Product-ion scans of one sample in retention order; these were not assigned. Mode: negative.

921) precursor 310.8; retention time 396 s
MZ: 295.8
Intensity: 1000

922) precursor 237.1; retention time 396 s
MZ: 149.1
Intensity: 1000

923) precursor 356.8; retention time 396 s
MZ: 188.9,217.9,222.6,294.9
Intensity: 1000,731,789,1000

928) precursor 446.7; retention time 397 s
MZ: 138.9
Intensity: 1000

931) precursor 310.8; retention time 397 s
MZ: 126.9,295.8
Intensity: 366,1000

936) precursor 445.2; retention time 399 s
MZ: 126.9,298.2
Intensity: 1000,521

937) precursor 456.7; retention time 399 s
MZ: 126.9
Intensity: 1000

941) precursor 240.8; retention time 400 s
MZ: 240.8
Intensity: 1000

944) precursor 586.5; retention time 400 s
MZ: 126.9
Intensity: 1000

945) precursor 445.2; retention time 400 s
MZ: 126.9
Intensity: 1000

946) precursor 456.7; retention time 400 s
MZ: 126.9,216.9
Intensity: 1000,645

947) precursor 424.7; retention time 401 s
MZ: 126.9
Intensity: 1000

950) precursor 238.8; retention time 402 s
MZ: 223.0,238.8
Intensity: 1000,959

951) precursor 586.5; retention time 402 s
MZ: 116.9,126.9,160.9
Intensity: 208,1000,111

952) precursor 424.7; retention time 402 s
MZ: 126.9,277.2
Intensity: 1000,481

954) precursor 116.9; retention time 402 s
MZ: 116.9
Intensity: 1000

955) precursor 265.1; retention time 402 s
MZ: 265.1
Intensity: 1000

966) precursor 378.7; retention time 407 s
MZ: 126.9
Intensity: 1000

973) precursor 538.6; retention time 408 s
MZ: 126.9,304.9
Intensity: 1000,249

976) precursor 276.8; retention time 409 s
MZ: 126.9
Intensity: 1000

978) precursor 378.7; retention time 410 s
MZ: 126.9
Intensity: 1000

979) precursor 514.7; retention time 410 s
MZ: 126.9,241.9,243.9,272.9
Intensity: 1000,289,453,414

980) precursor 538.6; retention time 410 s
MZ: 126.9
Intensity: 1000

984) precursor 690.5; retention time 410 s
MZ: 126.9,227.8,232.7,278.0,292.8,311.2,320.8,323.8,400.7,401.8,402.7,404.7,482.7,484.7,528.7
Intensity: 1000,63,46,48,55,58,144,59,418,58,456,139,107,51,53

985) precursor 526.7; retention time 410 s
MZ: 126.9,383.1
Intensity: 1000,67

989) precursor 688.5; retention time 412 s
MZ: 126.9,276.8,286.7,318.8,320.8,322.8,322.8,374.7,398.7,400.7,401.8,402.7,446.7,448.7,480.7,482.7
Intensity: 1000,42,69,88,236,50,37,51,104,534,76,343,42,54,66,90

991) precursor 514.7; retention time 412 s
MZ: 126.9
Intensity: 1000

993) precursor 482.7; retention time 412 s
MZ: 116.9,126.9
Intensity: 735,1000

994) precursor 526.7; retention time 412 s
MZ: 126.9
Intensity: 1000

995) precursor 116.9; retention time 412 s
MZ: 116.9
Intensity: 1000

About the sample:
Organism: Asparagopsis taxiformis
Acquired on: Bruker timsTOF
Run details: sampling year: 2022; material: gametophyte thalli; time: Summer; site: Shikmona; fractiontype: B'; temp: 24
Study: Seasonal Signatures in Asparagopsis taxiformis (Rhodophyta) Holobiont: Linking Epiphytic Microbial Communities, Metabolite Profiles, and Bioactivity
